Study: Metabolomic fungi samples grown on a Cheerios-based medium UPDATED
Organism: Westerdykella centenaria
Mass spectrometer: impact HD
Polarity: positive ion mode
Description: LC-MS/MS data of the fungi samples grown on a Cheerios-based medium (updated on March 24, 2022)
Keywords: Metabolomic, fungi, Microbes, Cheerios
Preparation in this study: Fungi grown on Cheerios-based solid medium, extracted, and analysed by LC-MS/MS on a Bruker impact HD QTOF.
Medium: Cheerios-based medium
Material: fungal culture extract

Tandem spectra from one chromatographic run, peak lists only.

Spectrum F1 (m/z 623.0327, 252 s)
| m/z | rel. int. |
|---|---|
| 345.166 | 10 |
| 393.969 | 20 |
| 413.975 | 13 |
| 415.973 | 12 |
| 475.992 | 17 |
| 477.990 | 25 |
| 540.006 | 83 |
| 541.004 | 10 |
| 558.016 | 26 |
| 623.032 | 100 |

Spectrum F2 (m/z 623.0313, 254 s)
| m/z | rel. int. |
|---|---|
| 393.972 | 14 |
| 413.976 | 12 |
| 415.974 | 8 |
| 455.986 | 10 |
| 475.992 | 18 |
| 477.989 | 37 |
| 540.006 | 74 |
| 541.009 | 9 |
| 558.020 | 19 |
| 623.033 | 100 |

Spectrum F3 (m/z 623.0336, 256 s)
| m/z | rel. int. |
|---|---|
| 331.953 | 9 |
| 393.971 | 13 |
| 413.979 | 10 |
| 415.972 | 10 |
| 455.988 | 12 |
| 475.990 | 14 |
| 477.990 | 28 |
| 540.005 | 76 |
| 558.017 | 29 |
| 623.033 | 100 |

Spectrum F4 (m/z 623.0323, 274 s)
| m/z | rel. int. |
|---|---|
| 393.971 | 15 |
| 413.976 | 12 |
| 415.971 | 12 |
| 455.990 | 15 |
| 475.996 | 18 |
| 477.988 | 30 |
| 540.007 | 81 |
| 541.009 | 10 |
| 558.020 | 29 |
| 623.033 | 100 |

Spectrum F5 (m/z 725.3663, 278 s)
| m/z | rel. int. |
|---|---|
| 123.040 | 8 |
| 181.081 | 5 |
| 195.102 | 4 |
| 223.091 | 4 |
| 235.133 | 21 |
| 253.195 | 7 |
| 257.115 | 100 |
| 258.119 | 11 |
| 275.125 | 12 |

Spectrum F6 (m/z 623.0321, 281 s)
| m/z | rel. int. |
|---|---|
| 393.970 | 14 |
| 413.974 | 11 |
| 415.971 | 8 |
| 455.984 | 12 |
| 475.993 | 18 |
| 477.990 | 26 |
| 540.006 | 82 |
| 541.009 | 10 |
| 558.020 | 24 |
| 623.032 | 100 |

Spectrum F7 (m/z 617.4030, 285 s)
| m/z | rel. int. |
|---|---|
| 123.041 | 13 |
| 393.971 | 14 |
| 458.212 | 12 |
| 477.990 | 14 |
| 509.364 | 13 |
| 540.006 | 34 |
| 558.016 | 17 |
| 597.378 | 15 |
| 615.386 | 100 |
| 617.402 | 25 |

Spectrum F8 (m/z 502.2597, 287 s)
| m/z | rel. int. |
|---|---|
| 222.103 | 48 |
| 247.111 | 27 |
| 249.127 | 36 |
| 251.142 | 31 |
| 261.125 | 25 |
| 263.144 | 34 |
| 319.205 | 33 |
| 408.193 | 100 |
| 431.223 | 27 |
| 487.283 | 57 |

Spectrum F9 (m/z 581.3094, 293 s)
| m/z | rel. int. |
|---|---|
| 122.096 | 35 |
| 290.248 | 28 |
| 474.429 | 9 |
| 503.280 | 10 |
| 508.415 | 13 |
| 526.425 | 32 |
| 527.432 | 12 |
| 544.436 | 100 |
| 545.440 | 38 |
| 546.450 | 11 |

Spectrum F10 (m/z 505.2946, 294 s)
| m/z | rel. int. |
|---|---|
| 131.085 | 71 |
| 155.084 | 63 |
| 157.101 | 75 |
| 195.117 | 70 |
| 207.116 | 94 |
| 219.116 | 63 |
| 221.133 | 69 |
| 231.116 | 81 |
| 261.124 | 74 |
| 505.295 | 100 |

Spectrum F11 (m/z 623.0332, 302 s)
| m/z | rel. int. |
|---|---|
| 331.953 | 9 |
| 393.971 | 13 |
| 413.978 | 12 |
| 455.986 | 17 |
| 475.994 | 14 |
| 477.990 | 26 |
| 540.006 | 68 |
| 541.012 | 10 |
| 558.013 | 22 |
| 623.032 | 100 |

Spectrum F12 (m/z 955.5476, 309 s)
| m/z | rel. int. |
|---|---|
| 199.106 | 23 |
| 277.155 | 21 |
| 300.191 | 67 |
| 346.177 | 77 |
| 360.193 | 37 |
| 445.243 | 100 |
| 446.249 | 27 |
| 542.297 | 35 |
| 624.373 | 20 |
| 841.483 | 25 |

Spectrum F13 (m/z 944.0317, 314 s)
| m/z | rel. int. |
|---|---|
| 199.107 | 16 |
| 263.139 | 100 |
| 346.177 | 44 |
| 360.193 | 20 |
| 397.244 | 13 |
| 445.245 | 70 |
| 446.248 | 18 |
| 542.296 | 12 |
| 638.388 | 38 |
| 639.390 | 13 |

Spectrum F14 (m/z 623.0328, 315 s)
| m/z | rel. int. |
|---|---|
| 331.953 | 10 |
| 393.972 | 13 |
| 413.978 | 10 |
| 455.989 | 13 |
| 475.992 | 18 |
| 477.987 | 30 |
| 540.005 | 76 |
| 541.009 | 13 |
| 558.015 | 26 |
| 623.032 | 100 |

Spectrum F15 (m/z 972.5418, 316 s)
| m/z | rel. int. |
|---|---|
| 334.176 | 100 |
| 335.180 | 19 |
| 346.176 | 55 |
| 360.192 | 54 |
| 445.245 | 97 |
| 446.249 | 22 |
| 516.282 | 27 |
| 542.298 | 44 |
| 624.373 | 38 |
| 841.483 | 22 |

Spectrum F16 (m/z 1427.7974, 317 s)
| m/z | rel. int. |
|---|---|
| 346.176 | 28 |
| 397.244 | 32 |
| 445.244 | 100 |
| 446.245 | 19 |
| 624.371 | 24 |
| 756.425 | 21 |
| 841.484 | 52 |
| 983.552 | 23 |
| 1068.613 | 44 |
| 1069.610 | 22 |

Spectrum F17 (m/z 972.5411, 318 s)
| m/z | rel. int. |
|---|---|
| 334.176 | 100 |
| 346.177 | 44 |
| 360.192 | 55 |
| 397.244 | 24 |
| 445.244 | 96 |
| 446.245 | 26 |
| 516.280 | 30 |
| 542.297 | 40 |
| 624.372 | 31 |
| 841.485 | 21 |

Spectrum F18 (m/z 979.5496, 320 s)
| m/z | rel. int. |
|---|---|
| 334.176 | 100 |
| 335.180 | 19 |
| 346.176 | 54 |
| 360.192 | 49 |
| 445.245 | 85 |
| 446.247 | 21 |
| 516.282 | 22 |
| 542.298 | 32 |
| 638.389 | 33 |
| 841.483 | 19 |

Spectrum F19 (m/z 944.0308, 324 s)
| m/z | rel. int. |
|---|---|
| 199.107 | 13 |
| 277.155 | 100 |
| 278.158 | 17 |
| 346.176 | 40 |
| 360.193 | 24 |
| 445.244 | 60 |
| 446.248 | 14 |
| 542.298 | 17 |
| 624.372 | 30 |
| 841.482 | 14 |

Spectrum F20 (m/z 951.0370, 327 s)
| m/z | rel. int. |
|---|---|
| 199.107 | 17 |
| 277.154 | 100 |
| 278.158 | 17 |
| 346.177 | 37 |
| 360.191 | 21 |
| 445.245 | 61 |
| 446.248 | 18 |
| 539.317 | 13 |
| 638.387 | 34 |
| 639.392 | 12 |

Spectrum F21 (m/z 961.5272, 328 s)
| m/z | rel. int. |
|---|---|
| 199.109 | 25 |
| 277.153 | 90 |
| 278.160 | 21 |
| 334.178 | 23 |
| 346.176 | 72 |
| 360.189 | 35 |
| 445.246 | 100 |
| 840.424 | 52 |
| 841.428 | 26 |
| 957.637 | 30 |

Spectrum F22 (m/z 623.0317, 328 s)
| m/z | rel. int. |
|---|---|
| 331.956 | 9 |
| 393.971 | 15 |
| 413.977 | 13 |
| 415.974 | 11 |
| 455.984 | 14 |
| 475.993 | 19 |
| 477.988 | 27 |
| 540.007 | 81 |
| 558.018 | 33 |
| 623.033 | 100 |

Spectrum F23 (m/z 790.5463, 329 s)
| m/z | rel. int. |
|---|---|
| 113.058 | 15 |
| 123.043 | 31 |
| 195.096 | 22 |
| 197.080 | 18 |
| 211.096 | 15 |
| 237.109 | 23 |
| 324.289 | 37 |
| 528.387 | 100 |
| 529.393 | 30 |
| 790.546 | 48 |

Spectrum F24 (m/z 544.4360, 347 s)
| m/z | rel. int. |
|---|---|
| 138.090 | 6 |
| 358.274 | 100 |
| 359.277 | 26 |
| 376.284 | 46 |
| 377.289 | 11 |
| 526.426 | 4 |
| 544.436 | 10 |

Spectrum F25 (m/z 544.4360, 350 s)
| m/z | rel. int. |
|---|---|
| 138.090 | 8 |
| 358.274 | 100 |
| 359.278 | 22 |
| 376.284 | 22 |
| 377.288 | 6 |
| 407.239 | 14 |
| 526.425 | 6 |

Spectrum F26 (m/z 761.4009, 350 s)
| m/z | rel. int. |
|---|---|
| 109.064 | 21 |
| 137.056 | 10 |
| 139.074 | 16 |
| 184.072 | 100 |
| 197.079 | 11 |
| 255.121 | 10 |
| 311.147 | 10 |
| 505.231 | 10 |
| 687.329 | 11 |
| 761.396 | 10 |

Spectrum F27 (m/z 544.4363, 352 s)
| m/z | rel. int. |
|---|---|
| 138.091 | 6 |
| 358.275 | 100 |
| 359.277 | 24 |
| 376.286 | 9 |
| 407.241 | 22 |
| 408.244 | 6 |
| 526.426 | 8 |

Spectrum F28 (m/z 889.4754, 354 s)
| m/z | rel. int. |
|---|---|
| 123.040 | 23 |
| 195.099 | 22 |
| 197.077 | 10 |
| 209.078 | 10 |
| 223.095 | 14 |
| 253.104 | 14 |
| 255.123 | 11 |
| 471.221 | 11 |
| 887.462 | 37 |
| 889.477 | 100 |

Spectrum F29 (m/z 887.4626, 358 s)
| m/z | rel. int. |
|---|---|
| 123.039 | 2 |
| 123.078 | 1 |
| 137.057 | 1 |
| 209.080 | 2 |
| 253.103 | 1 |
| 383.204 | 2 |
| 427.239 | 1 |
| 455.229 | 2 |
| 481.295 | 1 |
| 887.461 | 100 |

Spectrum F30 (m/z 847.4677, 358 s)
| m/z | rel. int. |
|---|---|
| 87.081 | 20 |
| 127.039 | 8 |
| 137.060 | 6 |
| 173.154 | 100 |
| 174.156 | 12 |
| 229.144 | 53 |
| 230.148 | 7 |
| 241.106 | 11 |
| 343.211 | 9 |
| 488.302 | 5 |
